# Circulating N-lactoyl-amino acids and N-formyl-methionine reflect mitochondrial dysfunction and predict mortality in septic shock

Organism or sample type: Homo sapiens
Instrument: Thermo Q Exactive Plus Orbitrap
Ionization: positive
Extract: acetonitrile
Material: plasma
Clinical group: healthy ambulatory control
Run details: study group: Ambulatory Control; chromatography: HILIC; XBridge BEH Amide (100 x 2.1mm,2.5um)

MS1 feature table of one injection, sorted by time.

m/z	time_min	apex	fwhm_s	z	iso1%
261.077	6.34	6.9e4	7	-	-
182.081	6.34	6.5e4	6	-	-
199.069	6.34	6.2e4	5	-	-
171.090	6.34	5.9e4	20	-	-
124.024	6.34	5.6e4	8	-	-
259.061	6.34	5.2e4	9	-	-
288.087	6.34	5.0e4	12	-	-
158.092	6.34	4.9e4	5	-	-
153.065	6.34	4.8e4	11	-	-
330.098	6.34	4.8e4	8	-	-
205.086	6.34	4.8e4	22	-	-
166.086	6.34	4.4e4	20	-	-
355.020	6.34	3.9e4	6	-	-
375.139	6.34	3.7e4	8	-	-
167.048	6.34	3.2e4	8	-	-
376.142	6.36	7.2e5	10	-	-
122.081	6.36	3.1e5	6	-	-
109.060	6.36	1.6e5	10	-	-
318.129	6.36	1.5e5	8	-	-
217.155	6.36	1.4e5	7	-	-
379.149	6.36	1.3e5	10	-	-
249.118	6.36	1.1e5	8	-	-
263.087	6.36	9.6e4	6	1	23
87.055	6.36	6.7e4	21	-	-
82.052	6.36	6.3e4	20	-	-
144.066	6.36	6.2e4	21	-	-
126.103	6.36	3.9e4	20	-	-
85.028	6.36	2.9e4	9	-	-
185.032	6.38	1.8e5	10	-	-
214.059	6.38	1.4e5	10	-	-
95.060	6.38	1.2e5	21	-	-
395.117	6.38	1.1e5	10	-	-
156.071	6.38	6.8e4	19	-	-
93.045	6.38	6.6e4	16	-	-
289.071	6.38	6.1e4	10	-	-
258.110	6.38	6.1e4	8	-	-
170.085	6.38	3.5e4	19	-	-
202.069	6.38	3.0e4	11	-	-
263.124	6.40	3.4e5	9	-	-
392.116	6.40	2.4e5	10	-	-
157.074	6.40	1.4e5	15	-	-
162.112	6.42	5.6e5	25	1	8
257.074	6.42	4.1e5	15	-	-
194.033	6.42	2.3e5	10	-	-
205.082	6.42	1.5e5	7	-	-
359.124	6.42	1.4e5	15	-	-
257.062	6.42	1.1e5	9	-	-
430.161	6.42	7.9e4	16	-	-
153.158	6.42	7.7e4	23	-	-
204.123	6.42	6.6e4	21	-	-
422.885	6.42	5.8e4	6	-	-
279.044	6.42	4.8e4	5	-	-
229.130	6.42	3.7e4	11	-	-
501.198	6.42	3.6e4	11	-	-
139.050	6.42	3.4e4	14	-	-
281.048	6.42	3.1e4	8	-	-
532.215	6.42	2.9e4	8	-	-
170.100	6.42	2.9e4	14	-	-
380.900	6.42	2.4e4	8	-	-
279.056	6.44	1.3e5	8	-	-
301.038	6.44	1.0e5	6	-	-
250.892	6.44	8.8e4	8	-	-
349.110	6.44	6.8e4	6	-	-
323.020	6.44	6.1e4	6	-	-
288.004	6.44	5.7e4	10	-	-
290.884	6.44	4.4e4	8	-	-
138.055	6.44	4.2e4	16	-	-
89.042	6.44	4.1e4	12	-	-
446.846	6.44	4.0e4	6	-	-
424.864	6.44	3.2e4	5	-	-
275.072	6.44	2.7e4	5	-	-
438.916	6.44	2.6e4	5	-	-
399.127	6.46	8.6e4	8	-	-
184.920	6.46	6.9e4	11	-	-
191.066	6.46	5.2e4	9	-	-
151.070	6.46	4.0e4	11	-	-
266.923	6.46	3.0e4	8	-	-
253.090	6.46	2.5e4	6	-	-
175.119	6.49	6.9e4	16	-	-
329.030	6.49	2.6e4	11	-	-
346.020	6.51	2.5e5	8	-	-
145.097	6.51	1.5e5	8	-	-
371.187	6.51	1.3e5	10	-	-
270.885	6.51	1.3e5	9	-	-
371.223	6.51	9.7e4	6	-	-
337.153	6.51	9.3e4	12	-	-
108.056	6.51	9.3e4	21	-	-
310.877	6.51	8.6e4	4	-	-
352.888	6.51	7.5e4	4	-	-
368.002	6.51	5.3e4	5	-	-
342.016	6.51	3.6e4	10	-	-
88.076	6.53	5.6e5	21	-	-
114.066	6.53	2.9e5	25	-	-
298.101	6.53	2.3e5	5	-	-
124.087	6.53	2.1e5	27	1	9
365.203	6.53	1.6e5	6	-	-
132.065	6.53	1.1e5	15	-	-
253.079	6.53	9.4e4	5	-	-
136.062	6.53	8.7e4	21	-	-
256.300	6.53	8.2e4	22	-	-
497.095	6.53	7.8e4	5	-	-
166.916	6.53	7.7e4	8	-	-
96.044	6.53	6.7e4	21	-	-
99.067	6.53	5.5e4	20	-	-
126.066	6.53	4.3e4	20	-	-
120.056	6.53	4.1e4	19	-	-
156.086	6.53	2.8e4	10	-	-
332.145	6.53	2.5e4	8	-	-
191.103	6.55	7.0e5	19	1	7
160.060	6.55	5.6e5	5	-	-
382.837	6.55	5.3e5	6	-	-
132.077	6.55	4.8e5	20	1	6
135.096	6.55	2.4e5	17	-	-
183.965	6.55	2.2e5	6	-	-
502.786	6.55	1.8e5	5	-	-
93.065	6.55	1.6e5	67	-	-
435.016	6.55	1.5e5	6	1	28
456.998	6.55	1.5e5	8	-	-
137.983	6.55	1.5e5	5	-	-
217.082	6.55	1.4e5	5	-	-
86.060	6.55	1.3e5	25	-	-
264.884	6.55	1.3e5	6	-	-
286.103	6.55	1.2e5	8	-	-
133.061	6.55	1.2e5	9	-	-
158.912	6.55	1.2e5	6	-	-
213.087	6.55	1.0e5	5	-	-
231.098	6.55	9.4e4	6	-	-
305.145	6.55	9.1e4	5	-	-
309.129	6.55	9.0e4	6	-	-
171.076	6.55	8.4e4	11	-	-
88.039	6.55	7.7e4	21	-	-
257.932	6.55	6.4e4	6	-	-
384.832	6.55	6.4e4	5	-	-
375.187	6.55	6.0e4	8	-	-
413.034	6.55	6.0e4	6	-	-
100.039	6.55	5.8e4	22	-	-
238.092	6.55	5.6e4	10	-	-
172.072	6.55	5.3e4	20	-	-
546.750	6.55	5.3e4	5	-	-
348.070	6.55	5.1e4	9	-	-
315.149	6.55	5.0e4	6	-	-
285.119	6.55	4.7e4	10	-	-
192.050	6.55	4.3e4	9	-	-
228.098	6.55	4.1e4	5	-	-
214.090	6.55	3.9e4	19	-	-
758.568	6.55	3.3e4	10	-	-
76.039	6.55	3.3e4	17	-	-
194.102	6.55	3.3e4	16	-	-
308.847	6.55	3.0e4	6	-	-
78.046	6.55	2.8e4	13	-	-
318.059	6.55	2.7e4	14	-	-
137.107	6.55	2.7e4	9	-	-
266.106	6.55	2.5e4	6	-	-
243.134	6.55	2.5e4	15	-	-
114.091	6.57	5.2e5	34	1	7
284.870	6.57	5.2e5	8	-	-
75.055	6.57	3.0e5	19	-	-
404.819	6.57	2.7e5	6	-	-
278.862	6.57	2.1e5	6	-	-
524.768	6.57	1.4e5	6	-	-
426.801	6.57	1.3e5	6	-	-
300.844	6.57	1.1e5	6	-	-
144.934	6.57	1.1e5	6	-	-
398.811	6.57	1.0e5	5	-	-
205.118	6.57	9.7e4	21	-	-
106.050	6.57	9.0e4	20	-	-
214.032	6.57	7.7e4	6	-	-
346.844	6.57	7.2e4	6	-	-
448.783	6.57	6.9e4	6	-	-
363.223	6.57	6.6e4	8	-	-
420.792	6.57	5.2e4	5	-	-
152.071	6.57	5.2e4	21	-	-
286.866	6.57	5.1e4	6	-	-
89.071	6.57	4.6e4	19	-	-
89.035	6.57	4.6e4	9	-	-
576.947	6.57	4.5e4	6	-	-
154.061	6.57	3.8e4	9	-	-
142.061	6.57	3.3e4	14	-	-
598.929	6.57	3.3e4	6	-	-
590.714	6.57	3.1e4	5	-	-
442.775	6.57	3.0e4	5	-	-
306.852	6.59	3.3e5	8	-	-
246.924	6.59	2.9e5	9	-	-
204.913	6.59	2.8e5	9	-	-
180.894	6.59	2.1e5	9	-	-
286.916	6.59	1.4e5	9	-	-
322.825	6.59	7.9e4	6	-	-
220.887	6.59	6.8e4	8	-	-
112.051	6.59	4.8e4	20	-	-
96.056	6.59	2.7e4	16	-	-
178.059	6.61	6.2e5	4	-	-
122.081	6.61	5.8e5	15	-	-
234.918	6.61	2.1e5	4	-	-
115.050	6.61	6.1e4	20	-	-
172.096	6.61	3.8e4	19	-	-
206.067	6.61	3.1e4	15	-	-
89.079	6.61	3.0e4	14	-	-
407.213	6.63	1.4e5	6	-	-
90.055	6.63	1.3e5	99	-	-
81.045	6.63	1.0e5	108	-	-
